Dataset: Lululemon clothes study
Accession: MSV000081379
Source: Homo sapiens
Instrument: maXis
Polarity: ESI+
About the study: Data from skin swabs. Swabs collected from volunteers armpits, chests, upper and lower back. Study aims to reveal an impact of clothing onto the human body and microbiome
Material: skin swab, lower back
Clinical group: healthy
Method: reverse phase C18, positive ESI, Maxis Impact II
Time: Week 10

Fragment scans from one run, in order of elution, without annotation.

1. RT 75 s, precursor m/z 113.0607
[95.0477,15]
[102.7038,17]
[108.2770,4]
[113.0615,100]

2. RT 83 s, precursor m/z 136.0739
[136.0242,9]
[136.0743,100]

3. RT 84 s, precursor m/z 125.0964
[97.0619,21]
[106.9652,18]
[107.0858,56]
[125.0944,100]

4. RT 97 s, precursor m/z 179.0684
[97.9683,33]
[115.0010,20]
[131.9736,19]
[139.0858,42]
[143.1071,38]
[151.0890,33]
[163.0952,29]
[179.0665,100]

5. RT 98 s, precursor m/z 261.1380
[105.0315,21]
[127.0759,16]
[132.0261,31]
[132.1033,39]
[143.1095,26]
[143.1333,18]
[158.1184,25]
[160.0953,25]
[168.0741,17]
[168.9738,18]
[169.0903,13]
[177.0463,26]
[207.1130,21]
[217.0688,14]
[227.1237,31]
[233.0711,20]
[243.0757,29]
[244.1633,22]
[245.0594,32]
[245.0986,30]
[245.1476,17]
[261.1359,100]

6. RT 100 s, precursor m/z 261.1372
[86.0986,25]
[99.0495,27]
[103.0410,14]
[107.0825,18]
[132.1014,19]
[133.1108,24]
[166.1178,13]
[167.1075,14]
[178.0734,24]
[183.1019,32]
[191.1018,18]
[201.9553,16]
[203.0861,18]
[215.0579,18]
[233.0713,14]
[234.0665,20]
[238.0809,16]
[243.0694,17]
[243.0911,12]
[243.1451,18]
[244.1228,24]
[261.1334,100]

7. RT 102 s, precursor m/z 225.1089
[137.0689,17]
[147.0845,14]
[149.0643,10]
[167.1077,13]
[189.0484,17]
[207.1425,16]
[209.0754,12]
[209.1186,10]
[209.1468,18]
[225.1099,100]

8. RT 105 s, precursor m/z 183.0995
[84.0821,11]
[88.9232,9]
[93.0659,10]
[100.0372,11]
[101.0616,15]
[106.9384,10]
[109.1034,9]
[123.0805,14]
[125.0638,9]
[139.0743,11]
[149.9873,9]
[153.0441,9]
[159.9679,13]
[165.0572,15]
[165.0897,16]
[165.0958,12]
[165.1040,17]
[166.0924,9]
[167.0681,17]
[167.1093,17]
[177.9754,13]
[183.0989,100]

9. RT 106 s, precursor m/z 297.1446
[114.0774,29]
[151.1162,22]
[164.0889,18]
[168.0280,20]
[177.0918,17]
[182.0741,19]
[183.1021,33]
[184.1086,15]
[211.1221,12]
[236.0667,26]
[239.1333,19]
[247.0507,17]
[255.1257,17]
[260.1249,19]
[261.1312,18]
[271.0059,26]
[274.0469,18]
[279.0941,15]
[279.1307,17]
[279.1573,30]
[295.1218,13]
[297.1469,100]

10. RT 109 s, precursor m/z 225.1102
[84.0782,10]
[95.0533,27]
[123.0451,23]
[127.0849,27]
[141.9373,31]
[149.0981,19]
[151.0327,14]
[152.0549,32]
[165.1310,21]
[167.1073,18]
[175.1172,15]
[198.0797,17]
[209.1196,25]
[209.1528,48]
[215.0052,27]
[217.0600,25]
[225.1111,100]

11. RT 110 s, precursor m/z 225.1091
[85.0691,10]
[97.0520,22]
[107.0845,13]
[135.0802,20]
[135.9356,9]
[139.0506,9]
[149.0934,11]
[167.0946,12]
[169.0050,8]
[181.1239,12]
[189.1221,13]
[194.0145,10]
[195.0589,16]
[207.0959,9]
[207.1332,28]
[209.1530,17]
[209.7726,6]
[210.1449,8]
[225.1090,100]

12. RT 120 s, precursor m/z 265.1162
[87.0961,20]
[113.0724,17]
[115.0781,22]
[120.0812,18]
[121.0872,17]
[139.0767,11]
[140.0507,25]
[154.0460,22]
[161.1355,15]
[206.1287,15]
[211.0613,17]
[217.0370,12]
[219.1456,14]
[221.0898,23]
[223.1020,17]
[228.1122,15]
[229.1510,23]
[231.1390,17]
[249.1430,18]
[250.7645,11]
[254.0930,28]
[265.1149,100]

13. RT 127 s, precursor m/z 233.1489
[97.0247,10]
[98.0138,11]
[98.0276,12]
[113.0724,12]
[115.0781,10]
[127.0785,13]
[154.1090,14]
[154.1300,9]
[156.1416,18]
[158.9939,9]
[164.0863,14]
[171.0671,9]
[172.1315,14]
[178.9650,12]
[179.1276,10]
[181.1188,15]
[187.0848,15]
[215.1137,16]
[215.1429,16]
[217.1074,11]
[224.9978,15]
[233.1511,100]

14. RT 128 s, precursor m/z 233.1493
[86.0418,13]
[115.0482,6]
[118.0473,9]
[126.1082,10]
[142.9954,10]
[146.0430,10]
[171.1009,9]
[172.1321,19]
[174.1544,6]
[179.1062,10]
[181.0919,7]
[181.1214,10]
[186.1489,10]
[187.0276,8]
[191.1516,8]
[195.0369,12]
[197.1294,10]
[211.0555,13]
[211.0844,11]
[215.1341,8]
[217.1073,10]
[233.1493,100]

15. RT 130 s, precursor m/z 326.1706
[113.0636,13]
[121.0364,9]
[153.1447,11]
[156.0765,12]
[188.1344,11]
[203.1057,14]
[209.0116,10]
[211.0665,10]
[229.1594,11]
[235.1368,17]
[244.1507,11]
[245.1256,11]
[262.1501,19]
[264.1545,10]
[279.1033,9]
[280.1650,100]
[281.1620,24]
[283.0832,14]
[283.1737,10]
[307.1531,10]
[309.1523,12]
[326.1662,74]

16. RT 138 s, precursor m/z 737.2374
[125.0458,15]
[179.0127,15]
[185.0819,32]
[228.0998,18]
[259.0551,17]
[262.1688,21]
[268.0646,16]
[279.0138,14]
[295.0965,18]
[319.0916,20]
[325.0888,14]
[340.1025,16]
[351.0587,15]
[403.0930,21]
[406.1390,16]
[427.8460,16]
[437.1061,18]
[498.1485,100]
[498.6595,52]
[499.1476,33]
[499.6665,15]
[517.1177,26]

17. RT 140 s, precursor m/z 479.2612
[97.0305,14]
[185.0528,13]
[185.1611,14]
[195.0896,14]
[206.0085,15]
[219.1396,15]
[223.0810,17]
[225.0992,15]
[227.0858,26]
[234.0575,15]
[245.1168,14]
[251.0884,15]
[251.1254,100]
[252.1335,17]
[259.0851,14]
[327.1102,14]
[328.9966,14]
[330.1572,13]
[343.0763,15]
[460.3660,13]
[463.2890,13]
[471.2140,15]

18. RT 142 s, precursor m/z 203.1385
[125.0994,18]
[142.1217,19]
[166.0795,38]
[179.0875,32]
[180.0723,30]
[185.0745,21]
[191.0772,36]
[203.1390,100]

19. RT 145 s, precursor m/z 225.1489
[111.0443,28]
[123.1167,36]
[129.0593,30]
[133.1039,30]
[139.1094,26]
[151.0622,26]
[155.0684,31]
[161.0974,26]
[163.1105,33]
[166.0794,26]
[181.0007,30]
[181.0522,100]
[181.0864,27]
[181.1239,38]
[191.1404,27]
[194.8698,32]
[196.0950,29]
[207.0645,27]
[207.1361,59]
[208.0428,28]
[209.0790,80]
[209.1570,47]

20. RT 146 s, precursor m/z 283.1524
[81.0600,13]
[95.0864,16]
[99.0812,15]
[111.0610,17]
[126.1036,13]
[143.0929,23]
[149.0958,18]
[158.9987,15]
[162.0520,15]
[187.0491,15]
[191.1046,13]
[209.1213,22]
[215.0258,14]
[222.1122,17]
[238.1499,17]
[240.2398,19]
[241.1265,15]
[264.1336,19]
[265.1420,24]
[265.1786,18]
[267.1573,18]
[283.1502,100]

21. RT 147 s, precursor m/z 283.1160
[103.0552,13]
[111.0443,8]
[111.0800,9]
[113.1019,8]
[121.0695,9]
[139.0836,8]
[174.0965,9]
[175.0621,11]
[193.0450,8]
[205.1062,9]
[207.1466,11]
[210.9541,10]
[247.1350,16]
[248.1441,10]
[249.1453,11]
[264.7315,11]
[265.0932,11]
[265.1404,35]
[267.1573,10]
[267.1627,10]
[281.1362,10]
[283.1161,100]

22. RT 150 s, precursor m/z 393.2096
[97.0401,26]
[113.0616,18]
[139.0458,15]
[157.0908,19]
[173.0231,16]
[195.1393,19]
[200.1197,17]
[203.0688,15]
[205.0830,18]
[209.1124,16]
[219.1038,17]
[229.1335,21]
[260.1114,15]
[266.1619,16]
[321.1401,20]
[333.1776,18]
[343.7805,18]
[359.2084,15]
[375.1590,22]
[378.1484,19]
[381.6924,15]
[393.2076,100]

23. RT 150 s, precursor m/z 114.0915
[113.0636,15]
[114.0917,100]

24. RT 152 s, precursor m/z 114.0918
[76.7302,13]
[114.0926,100]

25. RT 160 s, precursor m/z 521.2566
[162.0009,13]
[179.0260,13]
[179.0793,13]
[191.1100,14]
[193.0890,17]
[197.1168,14]
[199.0760,13]
[210.9452,14]
[214.0543,13]
[225.1098,13]
[247.1442,14]
[265.1408,14]
[274.0826,19]
[279.1289,18]
[281.1425,29]
[283.1538,13]
[295.1183,16]
[297.1366,15]
[358.1699,15]
[484.1969,13]
[497.2948,17]
[521.2567,100]

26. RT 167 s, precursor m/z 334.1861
[109.0991,9]
[112.0801,9]
[113.0568,13]
[116.0757,10]
[121.0629,11]
[139.0554,8]
[149.0599,8]
[151.0402,8]
[167.0741,13]
[194.1172,7]
[195.0728,9]
[221.0777,9]
[233.1261,8]
[238.1732,9]
[243.0384,9]
[277.1344,10]
[300.1538,9]
[315.0826,10]
[315.2119,8]
[318.1036,9]
[330.1064,8]
[334.1866,100]

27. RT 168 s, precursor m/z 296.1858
[101.0575,52]
[111.0401,64]
[125.0592,50]
[125.1015,52]
[126.0902,72]
[133.0649,48]
[137.0594,100]
[145.0482,60]
[164.1142,50]
[165.0646,48]
[209.0839,66]
[215.0784,62]
[219.0894,50]
[249.1615,52]
[250.1791,91]
[251.0922,52]
[253.0837,90]
[267.1422,62]
[277.1278,55]
[277.1691,52]
[278.1830,71]
[279.1970,62]

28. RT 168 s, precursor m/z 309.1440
[97.0620,8]
[99.0616,8]
[107.0847,9]
[109.0993,8]
[123.0807,9]
[139.0514,18]
[157.0213,8]
[158.1388,12]
[171.1088,12]
[181.0840,10]
[205.1236,13]
[210.1077,8]
[213.0915,9]
[217.1573,10]
[225.0864,16]
[255.1544,9]
[275.1360,9]
[290.1778,9]
[293.1732,17]
[293.1980,10]
[302.1933,8]
[309.1444,100]

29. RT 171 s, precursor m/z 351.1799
[99.0835,22]
[109.0640,28]
[115.0996,23]
[123.1228,27]
[143.1075,26]
[156.0721,27]
[157.0589,23]
[173.1102,27]
[177.0787,25]
[179.0985,27]
[238.0692,25]
[241.1024,31]
[251.0802,27]
[289.1205,23]
[295.1520,22]
[300.0959,24]
[314.1140,23]
[318.0972,27]
[319.6691,31]
[326.7147,24]
[333.2043,23]
[351.1797,100]

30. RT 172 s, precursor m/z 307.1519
[99.0794,14]
[121.1047,9]
[127.0470,12]
[137.0246,12]
[147.1207,12]
[154.0781,11]
[168.0512,11]
[181.0481,17]
[193.1419,9]
[195.1398,10]
[197.0109,10]
[214.9939,10]
[235.0672,10]
[238.0905,10]
[245.1045,9]
[265.0623,12]
[271.1107,12]
[277.0704,13]
[277.1612,11]
[286.0806,9]
[290.1335,9]
[307.1532,100]
